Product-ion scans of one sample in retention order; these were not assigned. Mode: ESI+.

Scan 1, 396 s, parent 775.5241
peak_list:
  89.0607: 6
  133.0864: 5
  177.1128: 4
  183.1761: 3
  227.2022: 100
  228.2059: 19
  253.2173: 3
  271.2267: 3
  772.5416: 2
  775.5230: 31

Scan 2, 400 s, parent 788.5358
peak_list:
  87.0447: 27
  89.0607: 4
  133.0844: 4
  219.1223: 5
  227.2018: 100
  228.2062: 13
  369.2848: 5
  429.3064: 5
  729.4058: 6
  788.5350: 54

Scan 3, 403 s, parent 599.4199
peak_list:
  89.0598: 2
  117.0561: 1
  133.0860: 2
  227.2019: 100
  228.2054: 14
  229.2128: 2
  255.2331: 4
  256.2384: 2
  553.3928: 3
  599.4196: 16

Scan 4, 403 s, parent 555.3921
peak_list:
  133.0874: 3
  227.2021: 100
  228.2056: 14
  229.2085: 3
  255.2342: 12
  256.2363: 2
  509.3708: 3
  552.8635: 2
  553.3123: 4
  555.3917: 15

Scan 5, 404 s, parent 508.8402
peak_list:
  89.0606: 8
  133.0868: 14
  177.1117: 7
  227.2021: 34
  228.2056: 6
  255.2330: 100
  256.2365: 23
  500.3260: 6
  507.2962: 7
  508.8414: 6

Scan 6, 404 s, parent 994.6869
peak_list:
  89.0606: 13
  133.0866: 10
  175.0995: 2
  177.1120: 6
  255.2339: 100
  256.2373: 17
  257.2386: 3
  935.4644: 3
  977.6683: 2
  994.6917: 50

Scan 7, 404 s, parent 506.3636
peak_list:
  89.0599: 12
  133.0867: 5
  177.1122: 4
  211.2082: 4
  227.2039: 26
  228.2066: 3
  255.2337: 100
  256.2360: 14
  498.3536: 3
  500.3285: 5

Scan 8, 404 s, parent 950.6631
peak_list:
  87.0454: 2
  89.0610: 10
  133.0863: 7
  177.1162: 4
  255.2339: 100
  256.2366: 17
  257.2373: 2
  299.2599: 2
  933.6283: 2
  950.6627: 43

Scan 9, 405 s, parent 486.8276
peak_list:
  89.0605: 9
  133.0874: 12
  177.1137: 5
  211.2058: 5
  255.2332: 100
  256.2372: 19
  413.2485: 2
  478.8159: 3
  485.2734: 13
  486.8249: 2

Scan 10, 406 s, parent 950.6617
peak_list:
  89.0605: 5
  133.0873: 9
  134.0904: 1
  177.1134: 4
  221.1406: 2
  255.2332: 100
  256.2366: 16
  299.2607: 2
  933.6373: 2
  950.6606: 47

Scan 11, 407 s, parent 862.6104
peak_list:
  89.0604: 6
  133.0868: 8
  177.1135: 4
  255.2333: 100
  256.2365: 17
  257.2403: 2
  299.2596: 2
  845.5828: 3
  846.5865: 1
  862.6093: 52

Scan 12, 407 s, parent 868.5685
peak_list:
  89.0608: 1
  255.2323: 10
  256.2370: 8
  257.2386: 3
  639.3550: 3
  864.6182: 8
  865.6167: 4
  866.6203: 2
  868.5681: 100

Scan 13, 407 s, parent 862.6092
peak_list:
  89.0606: 5
  133.0871: 7
  177.1134: 3
  255.2334: 99
  256.2365: 15
  257.2399: 2
  299.2584: 1
  845.5812: 6
  846.5854: 3
  862.6099: 100

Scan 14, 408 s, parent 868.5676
peak_list:
  255.2331: 10
  256.2361: 8
  257.2397: 3
  639.3545: 2
  864.6176: 8
  865.6191: 4
  868.5684: 100

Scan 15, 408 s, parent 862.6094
peak_list:
  89.0607: 6
  133.0868: 8
  177.1136: 4
  255.2335: 100
  256.2371: 19
  257.2389: 2
  299.2590: 1
  845.5840: 4
  846.5887: 1
  862.6099: 56

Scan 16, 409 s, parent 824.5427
peak_list:
  255.2332: 8
  256.2370: 7
  257.2401: 3
  595.3322: 3
  820.5931: 5
  821.5895: 3
  824.5428: 100

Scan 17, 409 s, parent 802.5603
peak_list:
  89.0603: 6
  133.0868: 8
  177.1131: 5
  221.1397: 2
  255.2333: 100
  256.2367: 16
  257.2397: 2
  299.2603: 1
  387.3099: 2
  802.5604: 8

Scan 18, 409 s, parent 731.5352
peak_list:
  89.0606: 5
  133.0868: 6
  177.1138: 2
  255.2333: 100
  256.2368: 17
  257.2401: 2
  713.5051: 8
  714.5116: 2
  731.5343: 21

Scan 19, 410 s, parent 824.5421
peak_list:
  255.2332: 7
  256.2376: 6
  257.2398: 3
  595.3314: 2
  820.5897: 7
  821.5919: 3
  824.5426: 100

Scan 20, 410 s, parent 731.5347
peak_list:
  89.0606: 5
  133.0871: 6
  177.1129: 2
  255.2334: 100
  256.2366: 18
  257.2403: 2
  713.5053: 12
  714.5076: 4
  715.5124: 1
  731.5355: 33

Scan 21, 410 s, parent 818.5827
peak_list:
  89.0606: 6
  133.0874: 8
  177.1131: 3
  255.2336: 100
  256.2369: 16
  257.2387: 2
  299.2585: 2
  801.5574: 3
  802.5591: 1
  818.5837: 50

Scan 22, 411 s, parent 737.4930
peak_list:
  507.2778: 1
  735.4871: 100
  737.4933: 10

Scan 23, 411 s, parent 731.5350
peak_list:
  89.0604: 6
  133.0871: 6
  177.1128: 2
  255.2333: 100
  256.2368: 17
  257.2395: 2
  713.5049: 7
  714.5081: 3
  731.5345: 21

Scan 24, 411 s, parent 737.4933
peak_list:
  507.2788: 2
  735.4871: 100
  737.4934: 11

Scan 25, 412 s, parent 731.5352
peak_list:
  89.0607: 5
  133.0867: 6
  177.1135: 3
  255.2335: 100
  256.2368: 17
  257.2395: 1
  713.5044: 9
  714.5056: 3
  731.5347: 24

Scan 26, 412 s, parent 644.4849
peak_list:
  89.0606: 4
  133.0869: 4
  177.1138: 2
  255.2333: 100
  256.2368: 19
  257.2389: 2
  625.4528: 12
  626.4561: 4
  642.4793: 41
  644.4857: 4

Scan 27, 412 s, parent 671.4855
peak_list:
  89.0602: 5
  133.0868: 7
  177.1134: 4
  221.1403: 2
  255.2335: 100
  256.2368: 18
  257.2398: 2
  387.3108: 2
  669.4791: 11
  671.4869: 1

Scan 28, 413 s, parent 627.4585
peak_list:
  89.0607: 5
  133.0871: 6
  177.1134: 4
  221.1409: 1
  255.2334: 100
  256.2368: 18
  257.2396: 2
  387.3111: 2
  625.4525: 11

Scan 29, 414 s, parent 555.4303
peak_list:
  89.0606: 3
  133.0875: 2
  177.1135: 1
  255.2336: 100
  256.2368: 17
  257.2376: 2
  537.4009: 13
  538.4040: 5
  555.4313: 6

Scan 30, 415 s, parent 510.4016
peak_list:
  89.0610: 1
  133.0850: 2
  142.0270: 1
  227.2013: 3
  255.2332: 100
  256.2366: 20
  257.2392: 1
  493.3750: 14
  494.3768: 4
  510.3995: 10

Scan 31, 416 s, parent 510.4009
peak_list:
  89.0605: 1
  133.0868: 2
  177.1127: 2
  255.2332: 100
  256.2366: 18
  257.2397: 2
  493.3745: 23
  494.3781: 7
  510.4011: 16

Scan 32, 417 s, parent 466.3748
peak_list:
  227.2030: 2
  255.2330: 100
  256.2363: 18
  257.2386: 1
  449.3480: 13
  450.3498: 3
  466.3764: 4

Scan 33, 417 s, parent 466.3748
peak_list:
  133.0871: 2
  227.2035: 2
  255.2332: 100
  256.2369: 20
  257.2400: 2
  449.3488: 13
  450.3511: 3
  466.3751: 3

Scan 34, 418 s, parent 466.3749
peak_list:
  133.0862: 2
  227.2027: 2
  255.2332: 100
  256.2367: 17
  257.2388: 1
  449.3482: 13
  450.3541: 3
  466.3735: 4

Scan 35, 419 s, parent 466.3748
peak_list:
  133.0865: 1
  255.2333: 100
  256.2365: 17
  257.2404: 2
  449.3476: 15
  450.3515: 4
  466.3755: 4

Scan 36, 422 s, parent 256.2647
peak_list:
  88.0759: 1
  89.0772: 1
  95.0857: 1
  117.1125: 1
  121.0539: 1
  126.0909: 1
  130.1240: 1
  228.2303: 1
  230.9553: 1
  256.2650: 100

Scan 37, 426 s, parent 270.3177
peak_list:
  83.0877: 4
  149.1368: 5
  151.1447: 3
  253.1797: 4
  270.3155: 100

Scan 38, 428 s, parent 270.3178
peak_list:
  85.1018: 3
  95.0850: 3
  220.0608: 3
  233.2309: 4
  238.1101: 2
  270.3181: 100

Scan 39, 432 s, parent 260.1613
peak_list:
  109.1010: 5
  130.0612: 7
  143.0633: 7
  146.0605: 6
  174.0519: 5
  175.0654: 10
  176.0738: 9
  243.1995: 5
  258.2769: 12
  260.1653: 100

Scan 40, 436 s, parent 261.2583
peak_list:
  93.0721: 23
  94.0743: 20
  135.1206: 51
  136.1228: 19
  146.0615: 25
  149.1321: 26
  162.0563: 19
  174.0583: 30
  175.0648: 100
  232.0388: 36

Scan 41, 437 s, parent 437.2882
peak_list:
  83.0101: 7
  98.9847: 33
  215.1314: 6
  267.1762: 8
  269.2493: 20
  317.2377: 5
  332.1550: 6
  377.2701: 18
  435.3104: 15
  437.2899: 100

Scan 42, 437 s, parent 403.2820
peak_list:
  111.1193: 6
  155.0042: 6
  215.1458: 6
  267.2353: 6
  272.1542: 7
  286.8923: 6
  319.7989: 8
  401.2532: 6
  401.2942: 11
  403.2859: 100

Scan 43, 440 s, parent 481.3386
peak_list:
  81.0710: 3
  89.0604: 19
  133.0868: 26
  177.1135: 10
  221.1400: 3
  239.2382: 4
  265.1687: 3
  283.2645: 100
  284.2669: 21
  479.3371: 7

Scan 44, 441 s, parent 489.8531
peak_list:
  89.0608: 5
  109.1042: 3
  133.0868: 12
  171.1394: 3
  177.1142: 8
  221.1428: 4
  239.2391: 4
  283.2641: 100
  284.2680: 17
  488.2962: 5

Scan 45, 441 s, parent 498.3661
peak_list:
  89.0595: 5
  95.0847: 3
  133.0861: 5
  166.0893: 4
  177.1147: 4
  239.2379: 5
  283.2638: 100
  284.2686: 24
  489.8527: 3
  492.3291: 3

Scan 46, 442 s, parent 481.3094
peak_list:
  89.0602: 17
  133.0871: 21
  177.1121: 14
  210.1175: 2
  221.1425: 4
  239.2380: 6
  283.2643: 100
  284.2685: 21
  285.2722: 2
  481.3087: 84

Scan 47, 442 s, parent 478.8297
peak_list:
  85.1020: 3
  89.0615: 15
  95.0880: 3
  133.0866: 20
  177.1144: 8
  221.1371: 4
  239.2396: 9
  283.2641: 100
  284.2672: 19
  470.3173: 5

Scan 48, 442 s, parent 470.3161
peak_list:
  89.0609: 8
  95.0854: 3
  109.1016: 3
  133.0857: 10
  177.1149: 5
  239.2343: 5
  283.2644: 100
  284.2677: 15
  285.2717: 5
  470.3228: 5

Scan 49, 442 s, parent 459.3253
peak_list:
  89.0611: 16
  109.1028: 3
  133.0863: 20
  155.0981: 3
  175.0962: 6
  177.1127: 15
  239.2372: 3
  283.2648: 100
  284.2680: 21
  457.3514: 4

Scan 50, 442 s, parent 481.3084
peak_list:
  87.0465: 2
  89.0600: 12
  95.0865: 2
  133.0875: 15
  177.1136: 8
  239.2358: 5
  283.2643: 77
  284.2667: 16
  478.8221: 2
  481.3081: 100

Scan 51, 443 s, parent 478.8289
peak_list:
  89.0605: 13
  102.0696: 3
  133.0869: 12
  177.1136: 7
  239.2421: 6
  255.2369: 6
  283.2637: 100
  284.2666: 12
  285.2733: 4
  351.2081: 3

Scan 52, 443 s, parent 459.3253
peak_list:
  89.0598: 28
  133.0872: 33
  177.1127: 5
  221.1387: 6
  239.2394: 7
  240.2454: 4
  283.2643: 100
  284.2675: 17
  457.2879: 3
  457.3493: 7

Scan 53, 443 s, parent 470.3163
peak_list:
  85.1013: 4
  89.0606: 5
  95.0855: 3
  133.0868: 7
  177.1125: 4
  221.1382: 3
  239.2347: 6
  283.2646: 100
  284.2664: 20
  470.3209: 7

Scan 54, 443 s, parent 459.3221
peak_list:
  89.0607: 19
  95.0860: 4
  102.0701: 4
  133.0867: 19
  177.1128: 9
  239.2346: 9
  283.2647: 100
  284.2668: 19
  285.2700: 4
  457.3435: 6

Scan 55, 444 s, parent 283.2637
peak_list:
  81.0686: 4
  161.1342: 4
  167.1424: 3
  280.7918: 4
  283.2653: 100

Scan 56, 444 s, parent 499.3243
peak_list:
  109.0999: 3
  133.0858: 6
  171.1385: 4
  177.1182: 5
  199.1714: 4
  283.2656: 27
  284.2701: 8
  496.3092: 5
  497.3460: 3
  499.3251: 100

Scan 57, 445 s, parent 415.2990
peak_list:
  83.0868: 11
  89.0606: 33
  95.0878: 20
  133.0873: 32
  177.1149: 11
  221.1441: 12
  239.2347: 6
  283.2655: 100
  284.2719: 19
  412.7646: 27

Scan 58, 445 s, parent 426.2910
peak_list:
  89.0616: 16
  94.0763: 10
  105.0719: 9
  175.1402: 9
  239.2395: 31
  265.1660: 17
  283.2629: 100
  285.2877: 10
  351.3004: 9
  369.3134: 18

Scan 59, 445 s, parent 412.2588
peak_list:
  89.0610: 42
  133.0925: 14
  196.0883: 11
  202.0524: 8
  251.0821: 13
  271.1286: 9
  283.2662: 27
  302.1921: 9
  346.1240: 13
  412.2615: 100

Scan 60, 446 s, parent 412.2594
peak_list:
  109.1053: 8
  137.1367: 10
  139.0502: 9
  179.1804: 13
  196.0863: 25
  206.9031: 11
  283.2654: 53
  284.2524: 13
  410.4774: 38
  412.2603: 100

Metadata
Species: Homo sapiens
MS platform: maXis impact HD
Extract: 90% ethanol-water
Material: stool (fecal swab)
Method: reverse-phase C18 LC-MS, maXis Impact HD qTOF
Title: American Gut Phase 1 - Metabolomics
